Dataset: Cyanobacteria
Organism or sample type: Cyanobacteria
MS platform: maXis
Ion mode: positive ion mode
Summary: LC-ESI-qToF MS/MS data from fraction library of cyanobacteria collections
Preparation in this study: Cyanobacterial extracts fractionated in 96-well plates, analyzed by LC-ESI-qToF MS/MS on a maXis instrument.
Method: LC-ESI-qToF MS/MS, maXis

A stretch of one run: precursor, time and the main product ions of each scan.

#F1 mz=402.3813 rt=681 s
400.3062 / 167; 399.3216 / 154; 385.7758 / 223; 369.9041 / 167;
369.6783 / 214; 337.1051 / 154; 319.1561 / 184; 293.1324 / 150;
265.9597 / 270; 190.1597 / 154; 158.9759 / 180; 151.0939 / 184;
150.0920 / 999; 142.0570 / 154; 134.1018 / 214; 134.0189 / 231;
132.9818 / 163; 108.0204 / 189; 105.0728 / 536; 90.9791 / 206

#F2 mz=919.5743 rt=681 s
917.4501 / 289; 915.6370 / 333; 789.9866 / 352; 673.4929 / 352;
651.2740 / 452; 622.2684 / 314; 578.2899 / 377; 563.2574 / 390;
548.2416 / 302; 523.5939 / 283; 522.5942 / 999; 518.2308 / 295;
506.2532 / 371; 492.2447 / 559; 477.2781 / 295; 456.8491 / 295;
441.1535 / 283; 430.9121 / 779; 410.4524 / 276; 402.3704 / 295;
362.9294 / 446; 226.9533 / 741

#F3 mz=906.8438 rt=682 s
906.8365 / 107; 904.5594 / 118; 903.6536 / 101; 903.5703 / 219;
866.8497 / 96; 840.6361 / 92; 771.8508 / 141; 770.8549 / 233;
702.8633 / 195; 634.8766 / 311; 566.8958 / 159; 522.6027 / 114;
498.8949 / 199; 494.5686 / 253; 430.9158 / 273; 362.9287 / 470;
294.9372 / 130; 243.1213 / 83; 226.9525 / 999; 202.9964 / 96;
163.1407 / 87; 158.9652 / 166

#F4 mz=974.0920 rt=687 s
839.8397 / 61; 770.8541 / 77; 702.8695 / 155; 666.8204 / 43;
566.8949 / 47; 544.9520 / 41; 522.5988 / 56; 498.9014 / 80;
496.5766 / 54; 495.5719 / 362; 494.9782 / 36; 494.5666 / 999;
494.1088 / 35; 467.7732 / 35; 465.1169 / 38; 430.9155 / 132;
392.2365 / 37; 363.9377 / 51; 362.9262 / 192; 226.9503 / 338;
200.9570 / 42; 158.9628 / 44

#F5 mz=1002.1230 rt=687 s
984.1015 / 85; 634.8866 / 62; 582.8583 / 73; 581.2162 / 70;
563.3299 / 71; 556.8677 / 70; 526.5720 / 76; 525.6116 / 74;
524.8243 / 68; 524.6057 / 141; 523.5974 / 438; 522.6746 / 67;
522.5995 / 999; 494.5588 / 139; 461.0312 / 67; 431.9056 / 71;
430.8991 / 91; 362.9291 / 150; 294.1758 / 71; 291.1116 / 77;
226.9519 / 310; 200.9485 / 67

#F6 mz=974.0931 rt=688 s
971.7963 / 70; 970.7682 / 88; 969.7933 / 61; 918.7147 / 65;
838.8221 / 63; 770.8673 / 113; 702.8683 / 98; 551.0869 / 60;
523.6027 / 114; 522.5978 / 61; 498.9192 / 60; 496.5721 / 122;
495.5693 / 435; 494.5628 / 999; 494.2253 / 56; 431.9108 / 61;
430.9124 / 150; 428.3678 / 75; 362.9280 / 195; 358.3474 / 67;
226.9540 / 417; 158.9653 / 63

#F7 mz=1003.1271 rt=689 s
799.8275 / 96; 798.8540 / 74; 796.7516 / 74; 770.8441 / 104;
730.8143 / 81; 702.8597 / 142; 656.5452 / 68; 566.8870 / 73;
524.5932 / 170; 523.5992 / 414; 522.5963 / 999; 494.5572 / 120;
456.8360 / 71; 441.2990 / 74; 430.9167 / 239; 365.1343 / 68;
362.9298 / 171; 352.8980 / 79; 322.3455 / 73; 294.9420 / 73;
226.9514 / 412; 158.9691 / 77

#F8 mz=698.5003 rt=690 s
696.6493 / 154; 696.4855 / 131; 696.0042 / 231; 695.6000 / 128;
694.5468 / 139; 687.9837 / 139; 634.8727 / 154; 614.9067 / 159;
566.8931 / 447; 498.9029 / 131; 468.3194 / 125; 430.9094 / 407;
421.8393 / 122; 418.8240 / 142; 397.1506 / 134; 362.9229 / 399;
361.3071 / 142; 312.3122 / 151; 311.2864 / 239; 226.9495 / 999;
158.9669 / 245; 136.1095 / 128

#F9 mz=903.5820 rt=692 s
887.5379 / 179; 886.5457 / 186; 825.5183 / 111; 770.8531 / 182;
765.4991 / 118; 702.8560 / 161; 634.8740 / 232; 634.8277 / 125;
566.8892 / 170; 533.2881 / 118; 525.5857 / 118; 523.5905 / 150;
522.5912 / 216; 515.2452 / 118; 430.9166 / 272; 424.4556 / 111;
364.2717 / 111; 362.9293 / 411; 242.9295 / 116; 228.9536 / 123;
226.9530 / 999; 158.9619 / 177

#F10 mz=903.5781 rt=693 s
903.5651 / 334; 886.5433 / 282; 885.5425 / 128; 865.6196 / 115;
854.5422 / 115; 838.8281 / 204; 826.5297 / 103; 770.8541 / 284;
702.8629 / 179; 634.8734 / 305; 592.8372 / 105; 531.3829 / 103;
522.5948 / 126; 515.2514 / 107; 495.5586 / 97; 494.5644 / 136;
362.9240 / 253; 345.4164 / 132; 294.9358 / 150; 227.1056 / 119;
226.9519 / 999; 158.9648 / 179

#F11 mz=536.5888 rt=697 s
534.5913 / 950; 534.4845 / 450; 533.4918 / 777; 520.5788 / 413;
494.5251 / 345; 468.1049 / 284; 467.3743 / 302; 460.4290 / 308;
453.7801 / 290; 381.8066 / 284; 352.7986 / 284; 336.9213 / 302;
296.2857 / 284; 285.2982 / 549; 284.3325 / 431; 284.2956 / 931;
262.9286 / 327; 256.2655 / 999; 226.9490 / 962; 205.8361 / 308;
177.1138 / 345; 158.9605 / 339

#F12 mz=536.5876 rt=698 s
534.8153 / 383; 534.5781 / 712; 534.4894 / 485; 533.8293 / 287;
533.4907 / 485; 533.3619 / 299; 533.2894 / 323; 520.5799 / 293;
503.8242 / 317; 495.5186 / 443; 494.5313 / 527; 429.9391 / 317;
409.7871 / 305; 379.2558 / 317; 333.9614 / 341; 285.3239 / 287;
284.2965 / 999; 282.3131 / 383; 268.2965 / 353; 226.9541 / 545;
200.8639 / 347; 129.9935 / 305

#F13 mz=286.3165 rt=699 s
284.3287 / 286; 284.2948 / 999; 268.2988 / 496; 239.1469 / 321;
216.9289 / 363; 213.1292 / 258; 212.2468 / 258; 184.0725 / 272;
164.0901 / 245; 98.0969 / 265

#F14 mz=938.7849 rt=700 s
936.5822 / 145; 936.5398 / 128; 935.5419 / 199; 801.5685 / 106;
702.8636 / 134; 699.2816 / 134; 662.4286 / 99; 634.8901 / 273;
606.2622 / 118; 566.8925 / 170; 504.2421 / 99; 503.2450 / 230;
498.8898 / 151; 465.2114 / 163; 430.9161 / 141; 399.0691 / 89;
362.9260 / 275; 311.2861 / 89; 233.0828 / 89; 227.9550 / 91;
226.9536 / 999; 158.9648 / 97

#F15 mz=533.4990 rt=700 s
533.4914 / 825; 531.4710 / 249; 531.4379 / 216; 531.3875 / 338;
531.1993 / 202; 497.3145 / 220; 495.2927 / 206; 494.9561 / 202;
491.8793 / 211; 471.7874 / 188; 430.9223 / 188; 398.3777 / 258;
367.3742 / 211; 353.3622 / 183; 287.1152 / 220; 284.3331 / 403;
284.2978 / 314; 282.2720 / 206; 258.1550 / 263; 226.9504 / 999;
192.9277 / 183; 158.9624 / 370

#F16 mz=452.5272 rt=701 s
449.3494 / 654; 413.4441 / 709; 410.3457 / 690; 405.0007 / 763;
389.1523 / 799; 385.2706 / 727; 378.8476 / 709; 371.2485 / 509;
369.2662 / 709; 336.9223 / 872; 317.9860 / 963; 307.0014 / 709;
295.0108 / 654; 261.0875 / 690; 216.9754 / 781; 211.2178 / 963;
196.1505 / 999; 188.1059 / 672; 184.9364 / 618; 183.0086 / 763;
133.0988 / 909

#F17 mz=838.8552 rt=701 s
772.7047 / 93; 771.0334 / 189; 703.0344 / 253; 636.6010 / 96;
635.0288 / 198; 567.0250 / 581; 563.4992 / 85; 499.0220 / 93;
432.0266 / 94; 431.0197 / 247; 363.0128 / 334; 321.2134 / 85;
299.1771 / 94; 295.0264 / 98; 266.0254 / 83; 251.0332 / 91;
229.0089 / 111; 228.0252 / 87; 227.0065 / 999; 171.8194 / 83;
159.0036 / 244; 157.0261 / 91

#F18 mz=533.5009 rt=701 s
531.9519 / 144; 531.6665 / 334; 531.6147 / 208; 531.5755 / 155;
531.4333 / 144; 530.6575 / 234; 519.9377 / 176; 508.2582 / 140;
488.0679 / 155; 441.4146 / 158; 326.9500 / 187; 284.9157 / 137;
269.3307 / 133; 266.0327 / 219; 264.9972 / 162; 244.0094 / 169;
228.0192 / 147; 227.0041 / 999; 197.9386 / 133; 184.9291 / 169;
162.9716 / 165; 159.0026 / 284

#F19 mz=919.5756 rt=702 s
902.9864 / 126; 901.9839 / 99; 832.9550 / 105; 678.6284 / 207;
677.6215 / 522; 659.6014 / 215; 593.5579 / 85; 592.5494 / 692;
591.5450 / 999; 559.5060 / 149; 554.5183 / 92; 532.4980 / 89;
531.4987 / 255; 513.4786 / 110; 504.4907 / 154; 503.4854 / 167;
478.5070 / 88; 477.4906 / 116; 476.4876 / 107; 431.1205 / 89;
363.1053 / 85; 227.0617 / 232

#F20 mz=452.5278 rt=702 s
424.9608 / 423; 419.8752 / 402; 414.4595 / 467; 411.4216 / 423;
371.3438 / 423; 365.3418 / 478; 352.9794 / 391; 269.8175 / 391;
253.0012 / 999; 227.0599 / 434; 221.2804 / 543; 187.1315 / 478;
159.0427 / 608; 145.0668 / 445; 130.0483 / 413

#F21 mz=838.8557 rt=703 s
772.8715 / 56; 771.2315 / 72; 704.2040 / 62; 703.2083 / 156;
635.1683 / 70; 621.2038 / 64; 568.1675 / 93; 567.1622 / 181;
524.8776 / 57; 500.1474 / 88; 499.1688 / 54; 499.1268 / 65;
494.8046 / 52; 431.1249 / 123; 363.1046 / 118; 296.0829 / 54;
295.0790 / 76; 291.3409 / 59; 228.0876 / 56; 227.0612 / 999;
226.7446 / 63; 159.0413 / 153

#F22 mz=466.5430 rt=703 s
466.5415 / 828; 464.7494 / 761; 464.5050 / 419; 464.4492 / 419;
464.0090 / 409; 463.7716 / 552; 444.4207 / 447; 441.5089 / 400;
385.3680 / 381; 363.0912 / 419; 341.8154 / 390; 274.7281 / 342;
267.2502 / 466; 266.1043 / 352; 253.1865 / 447; 228.0587 / 362;
227.0608 / 999; 213.2265 / 400; 208.2158 / 400; 189.1466 / 400;
184.9783 / 504; 159.0391 / 342

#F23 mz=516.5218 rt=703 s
514.7812 / 999; 514.7507 / 313; 514.7332 / 383; 514.6934 / 434;
514.5850 / 383; 513.8176 / 383; 513.6566 / 454; 482.5330 / 636;
478.7536 / 383; 452.3241 / 373; 449.3653 / 424; 409.4253 / 353;
361.3689 / 404; 319.0293 / 505; 312.0808 / 484; 245.0460 / 414;
243.0431 / 404; 241.1570 / 373; 227.0569 / 515; 176.0421 / 535;
110.1519 / 414

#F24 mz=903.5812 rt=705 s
887.9868 / 92; 886.9872 / 224; 885.9764 / 316; 854.9388 / 114;
853.9513 / 119; 826.9314 / 99; 825.9304 / 282; 771.2245 / 205;
703.2031 / 104; 635.1839 / 135; 591.5469 / 115; 567.1582 / 118;
547.5425 / 114; 533.5078 / 102; 520.4958 / 113; 499.1421 / 291;
492.4922 / 106; 460.4457 / 149; 431.1194 / 185; 363.0984 / 115;
227.0607 / 999; 159.0396 / 172

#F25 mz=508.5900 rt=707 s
506.8025 / 894; 506.5454 / 552; 505.7556 / 579; 499.1320 / 513;
492.7835 / 986; 466.7454 / 500; 466.7155 / 618; 440.3635 / 710;
439.3674 / 841; 371.3356 / 999; 347.8663 / 749; 336.4153 / 565;
328.6976 / 552; 326.0215 / 500; 301.2117 / 500; 281.3163 / 552;
279.0605 / 526; 276.0921 / 539; 227.0576 / 526; 201.0568 / 565;
159.0450 / 828; 97.9984 / 657

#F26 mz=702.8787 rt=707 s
700.8566 / 154; 699.8237 / 112; 699.3214 / 169; 635.6295 / 89;
635.1676 / 142; 633.7789 / 95; 567.1657 / 224; 499.1417 / 449;
433.1276 / 119; 432.1245 / 129; 431.1211 / 999; 420.0664 / 118;
417.1502 / 85; 363.0972 / 292; 322.2476 / 91; 228.0659 / 178;
227.0594 / 921; 210.7654 / 91; 184.9807 / 99; 159.0401 / 347;
91.0210 / 121; 89.8926 / 89

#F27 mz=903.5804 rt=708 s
887.7662 / 205; 885.7635 / 428; 825.7262 / 244; 703.0387 / 246;
635.4422 / 198; 635.0341 / 314; 607.4353 / 219; 606.4362 / 342;
591.4058 / 216; 567.0317 / 164; 521.3738 / 296; 520.3718 / 291;
515.3595 / 198; 504.3663 / 187; 499.0226 / 239; 492.3692 / 180;
460.3364 / 225; 431.0193 / 168; 363.0147 / 294; 295.0086 / 184;
227.0060 / 999; 159.0010 / 203

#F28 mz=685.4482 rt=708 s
683.6020 / 999; 619.6317 / 96; 617.5067 / 104; 614.4891 / 106;
567.0150 / 109; 536.6445 / 137; 530.9651 / 96; 522.7188 / 98;
503.4813 / 124; 495.6692 / 114; 494.6770 / 135; 438.4377 / 104;
431.0259 / 168; 411.4187 / 215; 363.0078 / 116; 352.9832 / 101;
320.9457 / 109; 284.8853 / 127; 253.1219 / 111; 227.0296 / 116;
227.0058 / 225; 174.9960 / 135

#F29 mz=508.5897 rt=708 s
506.8768 / 382; 506.6704 / 999; 506.4377 / 564; 506.3731 / 391;
505.6989 / 339; 494.6770 / 408; 493.6947 / 408; 492.5588 / 330;
441.4043 / 321; 439.2503 / 460; 385.7396 / 486; 325.2533 / 356;
317.2515 / 356; 297.2418 / 425; 294.7659 / 330; 287.2148 / 330;
284.9827 / 321; 237.1833 / 347; 158.9990 / 443; 119.1206 / 347

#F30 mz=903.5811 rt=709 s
886.5610 / 207; 885.5512 / 232; 854.5208 / 166; 853.5349 / 157;
825.5408 / 180; 770.8400 / 203; 636.2810 / 168; 635.2847 / 166;
634.8872 / 426; 606.2837 / 266; 548.2750 / 250; 522.2480 / 175;
521.2481 / 253; 520.2404 / 467; 505.2288 / 171; 498.9143 / 182;
492.2426 / 257; 459.2191 / 212; 430.9172 / 300; 362.9274 / 298;
226.9525 / 999; 158.9625 / 216

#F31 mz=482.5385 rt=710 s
480.5102 / 999; 467.4552 / 197; 465.5251 / 275; 464.5226 / 229;
443.3048 / 174; 439.1452 / 183; 413.2665 / 183; 372.1659 / 197;
371.1952 / 252; 340.3625 / 202; 338.3843 / 170; 286.3168 / 211;
260.2828 / 229; 258.2872 / 192; 257.0883 / 192; 255.2966 / 220;
254.2855 / 339; 230.2477 / 170; 228.2288 / 197; 226.2518 / 179;
137.0937 / 188; 129.9878 / 202

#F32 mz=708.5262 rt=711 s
666.4615 / 49; 665.4633 / 138; 664.4567 / 542; 663.4555 / 999;
609.3871 / 48; 608.3976 / 128; 607.3904 / 247; 553.3344 / 111;
552.3284 / 223; 551.3273 / 450; 497.2708 / 89; 496.2696 / 279;
495.2643 / 966; 494.8411 / 45; 440.2047 / 140; 439.2040 / 279;
432.9248 / 42; 404.9211 / 48; 383.1401 / 105; 251.0577 / 41;
226.9488 / 79; 158.9638 / 96

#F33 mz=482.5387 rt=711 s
482.5316 / 999; 480.5166 / 258; 479.8378 / 56; 479.5240 / 52;
479.2800 / 48; 478.1913 / 43; 462.5110 / 43; 441.2870 / 65;
419.1383 / 48; 413.2754 / 43; 392.7215 / 45; 299.9418 / 41;
268.2951 / 42; 255.2820 / 41; 254.2849 / 75; 244.2708 / 40;
240.2655 / 40; 238.2245 / 42; 231.2515 / 44; 227.2615 / 52;
226.2576 / 50; 137.1032 / 44

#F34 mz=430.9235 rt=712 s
429.3227 / 117; 428.3807 / 45; 428.3130 / 48; 362.9208 / 43;
361.2357 / 45; 341.9333 / 68; 320.8825 / 56; 311.2883 / 57;
309.1801 / 50; 295.0228 / 49; 293.2065 / 53; 250.8905 / 41;
227.9568 / 81; 226.9510 / 999; 182.8917 / 40; 158.9614 / 268;
136.0562 / 47; 129.9808 / 47; 128.8556 / 49; 65.9890 / 63

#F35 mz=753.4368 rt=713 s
712.3751 / 62; 709.3857 / 88; 688.4506 / 87; 687.4428 / 260;
686.4424 / 609; 685.4352 / 999; 676.8432 / 74; 664.4276 / 68;
646.8369 / 72; 593.4863 / 75; 566.8875 / 65; 468.5009 / 62;
446.8900 / 67; 435.3162 / 64; 419.2573 / 78; 362.9328 / 71;
238.1937 / 67; 226.9544 / 194; 200.9541 / 65; 187.0682 / 74;
158.9632 / 71; 94.0648 / 136

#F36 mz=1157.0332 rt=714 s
1100.7773 / 50; 1006.1243 / 44; 855.8707 / 40; 823.8478 / 39;
770.8387 / 45; 685.4532 / 72; 566.9061 / 55; 507.1575 / 45;
498.9355 / 40; 498.8988 / 61; 496.5689 / 141; 495.5659 / 552;
495.1994 / 39; 494.5642 / 999; 459.8267 / 47; 447.9128 / 40;
432.9152 / 39; 423.2429 / 41; 378.3454 / 40; 362.9252 / 133;
230.1749 / 38; 226.9516 / 341

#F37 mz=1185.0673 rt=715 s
1183.1022 / 46; 1049.0833 / 46; 853.2791 / 49; 524.6005 / 122;
523.5973 / 512; 523.4435 / 46; 522.7482 / 56; 522.5964 / 999;
519.4987 / 46; 518.2294 / 50; 499.8917 / 49; 496.9547 / 61;
472.9395 / 47; 472.8919 / 46; 442.8650 / 45; 439.1530 / 61;
430.9087 / 84; 395.3167 / 48; 362.9212 / 47; 265.9674 / 48;
243.9441 / 45; 226.9503 / 220

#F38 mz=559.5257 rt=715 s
557.5571 / 224; 557.4836 / 260; 557.4409 / 224; 556.5383 / 204;
524.3726 / 260; 501.0669 / 199; 476.9035 / 199; 430.9274 / 194;
422.9438 / 219; 421.9131 / 265; 357.1542 / 194; 354.8899 / 199;
353.8034 / 209; 294.3188 / 209; 285.1388 / 199; 271.9027 / 199;
230.9272 / 224; 227.9609 / 209; 226.9502 / 999; 219.9023 / 219;
218.9235 / 229; 216.9242 / 413

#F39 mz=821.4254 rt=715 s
785.5505 / 117; 751.7021 / 98; 687.4428 / 262; 686.4367 / 332;
685.4316 / 999; 557.4874 / 79; 515.9009 / 123; 494.5794 / 98;
488.3320 / 113; 430.9710 / 89; 362.9277 / 100; 308.1240 / 100;
265.0852 / 91; 226.9503 / 363; 164.1384 / 110; 163.1227 / 93;
162.1252 / 94; 162.1075 / 140; 158.0908 / 87; 146.1183 / 94;
146.0866 / 91; 139.1189 / 85

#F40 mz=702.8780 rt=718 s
700.4886 / 69; 699.9744 / 75; 664.9456 / 74; 663.4625 / 445;
607.3875 / 75; 569.3303 / 72; 567.8878 / 95; 566.8890 / 282;
551.3255 / 327; 498.8975 / 161; 496.2682 / 110; 495.2620 / 163;
430.9138 / 999; 372.1769 / 71; 365.4121 / 65; 362.9239 / 320;
306.2161 / 65; 294.9359 / 104; 227.9589 / 193; 226.9533 / 620;
158.9656 / 451; 149.1113 / 69

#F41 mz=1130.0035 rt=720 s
1129.9877 / 124; 1059.8556 / 60; 923.8975 / 67; 897.3233 / 63;
703.8969 / 58; 686.4471 / 95; 634.8666 / 70; 556.8670 / 55;
542.8297 / 55; 488.8773 / 56; 468.5468 / 73; 467.5383 / 403;
466.7487 / 55; 466.5331 / 999; 466.4363 / 60; 451.9355 / 55;
379.9091 / 59; 375.1389 / 56; 362.9253 / 105; 360.1467 / 59;
226.9513 / 211; 158.9639 / 157

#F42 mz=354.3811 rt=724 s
352.2025 / 775; 352.1474 / 672; 285.2803 / 637; 217.0843 / 603;
213.0130 / 672; 205.1970 / 999; 185.1163 / 741; 173.0820 / 930

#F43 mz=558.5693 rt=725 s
556.5344 / 444; 556.3043 / 455; 555.9101 / 500; 555.5699 / 500;
554.8829 / 511; 553.9036 / 444; 525.3260 / 444; 524.8563 / 444;
515.4109 / 488; 500.0343 / 466; 396.2394 / 500; 354.8902 / 444;
352.8918 / 677; 340.3548 / 733; 335.1882 / 466; 325.0529 / 488;
304.1581 / 444; 287.9825 / 500; 283.3138 / 433; 226.9510 / 999;
217.9498 / 455; 159.9685 / 522

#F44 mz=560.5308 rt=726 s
558.5586 / 999; 558.4258 / 71; 558.3730 / 61; 557.5452 / 69;
557.4487 / 118; 557.3213 / 73; 550.4382 / 81; 537.9127 / 83;
483.5286 / 87; 483.2704 / 85; 452.9563 / 108; 357.1427 / 85;
344.1709 / 73; 339.0799 / 85; 335.3340 / 71; 271.8976 / 122;
264.9364 / 81; 249.9740 / 100; 226.9514 / 102; 216.9201 / 73;
158.9627 / 77; 135.0830 / 94

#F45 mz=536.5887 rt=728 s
534.5616 / 999; 533.8394 / 192; 512.0372 / 192; 489.9570 / 192;
482.5324 / 278; 453.7773 / 256; 394.4115 / 192; 362.9211 / 218;
336.9304 / 376; 319.7892 / 201; 318.7986 / 183; 312.0636 / 188;
285.2986 / 273; 284.2952 / 679; 270.3128 / 239; 268.3065 / 205;
265.9609 / 615; 240.2655 / 205; 226.9887 / 320; 226.9513 / 376;
218.9297 / 209; 159.9711 / 213

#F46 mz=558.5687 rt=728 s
556.5864 / 709; 556.4467 / 397; 555.8472 / 537; 555.6019 / 440;
555.3571 / 440; 493.1427 / 613; 466.5046 / 440; 430.5049 / 408;
422.8749 / 387; 420.8898 / 591; 354.8904 / 397; 352.9061 / 387;
340.3551 / 999; 326.8712 / 387; 294.9274 / 462; 285.0519 / 397;
284.9377 / 494; 270.3151 / 408; 264.1273 / 376; 242.2842 / 408;
226.9535 / 720; 158.9623 / 483

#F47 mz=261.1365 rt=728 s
259.2915 / 999; 259.1121 / 492; 178.9967 / 549; 173.1292 / 985;
68.0189 / 774

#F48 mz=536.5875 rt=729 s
534.5609 / 786; 534.4114 / 231; 534.3235 / 255; 533.5883 / 206;
533.5517 / 255; 533.3374 / 311; 521.5659 / 192; 516.5466 / 283;
504.1111 / 273; 501.8838 / 224; 405.1318 / 189; 402.9955 / 175;
401.9354 / 185; 285.2973 / 297; 284.2947 / 999; 282.3117 / 255;
281.0526 / 286; 271.3217 / 182; 256.2702 / 178; 226.9545 / 451;
158.9650 / 171; 129.9856 / 269

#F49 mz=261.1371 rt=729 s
259.2811 / 999; 259.1173 / 265; 259.0708 / 279; 259.0248 / 686;
209.1360 / 238; 194.0797 / 272; 180.8629 / 238; 178.9863 / 299;
126.1030 / 408

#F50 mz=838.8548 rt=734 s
770.8410 / 108; 703.8619 / 99; 702.8654 / 436; 701.5700 / 55;
676.8733 / 57; 634.8757 / 142; 567.8666 / 105; 566.8873 / 474;
566.6877 / 67; 498.8976 / 382; 469.9185 / 55; 452.6887 / 58;
430.9159 / 371; 363.9333 / 57; 362.9257 / 304; 294.9350 / 85;
269.9612 / 60; 226.9509 / 999; 198.1257 / 58; 177.1320 / 55;
158.9655 / 99; 107.9622 / 56

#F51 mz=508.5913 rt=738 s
506.5499 / 934; 505.5476 / 792; 493.5464 / 805; 472.7885 / 753;
464.5113 / 675; 439.1627 / 883; 437.2313 / 571; 423.8085 / 649;
402.3959 / 571; 373.1724 / 727; 372.1620 / 753; 306.3628 / 610;
285.3352 / 844; 284.2859 / 636; 282.3367 / 934; 270.3159 / 779;
254.2963 / 999; 252.9407 / 597; 224.2385 / 558; 209.9625 / 701;
144.1353 / 636; 97.1041 / 805

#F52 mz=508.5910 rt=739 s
506.5692 / 723; 506.5280 / 536; 492.5525 / 910; 492.5183 / 520;
484.4395 / 398; 467.4937 / 382; 464.5157 / 406; 450.9933 / 365;
439.4036 / 365; 381.3401 / 357; 369.8006 / 406; 339.3623 / 365;
296.3337 / 398; 287.1524 / 349; 284.3259 / 349; 283.3173 / 447;
282.3187 / 967; 270.3172 / 625; 256.2997 / 698; 256.2627 / 999;
243.2889 / 512; 242.2841 / 349

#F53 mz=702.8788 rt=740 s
700.0120 / 58; 699.4022 / 54; 698.9885 / 141; 566.8915 / 251;
540.5795 / 58; 499.9099 / 55; 498.8996 / 174; 495.5657 / 54;
468.5313 / 58; 453.9227 / 53; 432.9265 / 53; 431.9215 / 72;
430.9151 / 839; 421.3205 / 66; 362.9284 / 282; 362.2693 / 62;
294.9420 / 60; 248.0145 / 56; 226.9515 / 999; 158.9634 / 241;
132.0836 / 61; 90.9753 / 61

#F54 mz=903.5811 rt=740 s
901.8495 / 115; 770.8559 / 224; 702.8698 / 361; 663.3107 / 179;
662.3057 / 459; 661.3007 / 683; 634.8735 / 266; 576.2745 / 244;
575.2687 / 489; 566.8804 / 181; 515.2402 / 210; 498.8972 / 268;
482.5287 / 135; 474.2384 / 145; 473.2323 / 159; 459.2205 / 121;
362.9267 / 193; 294.9368 / 173; 228.9539 / 125; 226.9520 / 999;
226.9107 / 113; 158.9644 / 117

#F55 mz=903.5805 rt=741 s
871.5340 / 165; 770.8564 / 244; 702.8602 / 262; 662.3087 / 219;
661.3021 / 872; 634.8767 / 234; 607.3557 / 118; 576.2650 / 225;
575.2659 / 461; 566.8871 / 150; 515.2391 / 394; 498.8997 / 253;
494.5737 / 139; 487.2650 / 174; 475.2453 / 133; 460.2216 / 120;
430.9109 / 133; 362.9266 / 350; 294.9350 / 118; 227.9552 / 126;
226.9529 / 999; 158.9660 / 236

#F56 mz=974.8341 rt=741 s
939.8223 / 60; 838.8301 / 176; 770.8530 / 245; 703.8717 / 137;
702.8798 / 222; 634.8774 / 132; 566.8799 / 116; 482.5621 / 75;
467.5342 / 70; 466.5326 / 222; 465.8170 / 53; 430.9167 / 250;
407.1607 / 55; 366.9091 / 65; 363.9283 / 98; 362.9268 / 293;
355.1754 / 57; 321.2036 / 57; 294.9383 / 130; 227.9582 / 97;
226.9511 / 999; 158.9701 / 64

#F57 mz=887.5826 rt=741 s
885.6642 / 252; 884.1270 / 209; 827.5550 / 423; 758.3091 / 252;
635.4285 / 224; 593.2881 / 271; 583.9209 / 243; 576.3042 / 209;
558.8559 / 252; 533.2610 / 323; 517.2834 / 214; 515.2340 / 224;
504.9285 / 243; 498.9048 / 271; 466.5281 / 518; 430.9124 / 461;
422.8912 / 428; 362.9260 / 537; 319.2200 / 233; 226.9505 / 999;
189.0497 / 247; 158.9708 / 285

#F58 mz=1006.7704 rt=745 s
993.8839 / 99; 906.8345 / 97; 872.7365 / 107; 867.7760 / 103;
838.8457 / 131; 770.8439 / 170; 702.8588 / 159; 673.9107 / 101;
634.8840 / 125; 566.8860 / 133; 498.9099 / 208; 494.5656 / 117;
482.5317 / 119; 467.5467 / 145; 466.5343 / 123; 430.9113 / 164;
402.4715 / 103; 363.9301 / 105; 362.9259 / 208; 226.9519 / 999;
214.0832 / 99; 135.0506 / 97

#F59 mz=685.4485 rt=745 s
685.4396 / 999; 683.6252 / 84; 683.4313 / 253; 682.7081 / 78;
616.5185 / 83; 551.6072 / 84; 545.0223 / 65; 484.9484 / 81;
436.2394 / 69; 420.8929 / 73; 415.9710 / 68; 415.0136 / 79;
362.9254 / 79; 360.3140 / 66; 352.8886 / 78; 350.3129 / 79;
315.2609 / 74; 294.9448 / 76; 277.1444 / 88; 226.9518 / 394;
158.9610 / 65; 137.1101 / 112

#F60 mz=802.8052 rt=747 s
770.8554 / 90; 749.4413 / 74; 686.4571 / 75; 674.4700 / 75;
671.4497 / 74; 634.8721 / 111; 573.3942 / 85; 566.8926 / 121;
498.8929 / 113; 494.5585 / 75; 430.9141 / 221; 362.9241 / 192;
326.8679 / 77; 293.2042 / 79; 242.9261 / 72; 227.9543 / 74;
226.9520 / 999; 183.0105 / 75; 158.9627 / 142; 126.9920 / 108;
113.1370 / 80; 95.0404 / 75

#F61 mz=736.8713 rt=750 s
733.7797 / 88; 733.5552 / 94; 733.4871 / 90; 702.9081 / 90;
702.8512 / 172; 635.8857 / 96; 567.8969 / 135; 566.8932 / 117;
522.6030 / 94; 498.9055 / 207; 452.4852 / 103; 432.9216 / 96;
430.9181 / 603; 362.9225 / 271; 294.9446 / 94; 293.2143 / 94;
268.9623 / 100; 265.9670 / 150; 260.9351 / 90; 242.9198 / 94;
226.9519 / 999; 158.9628 / 301
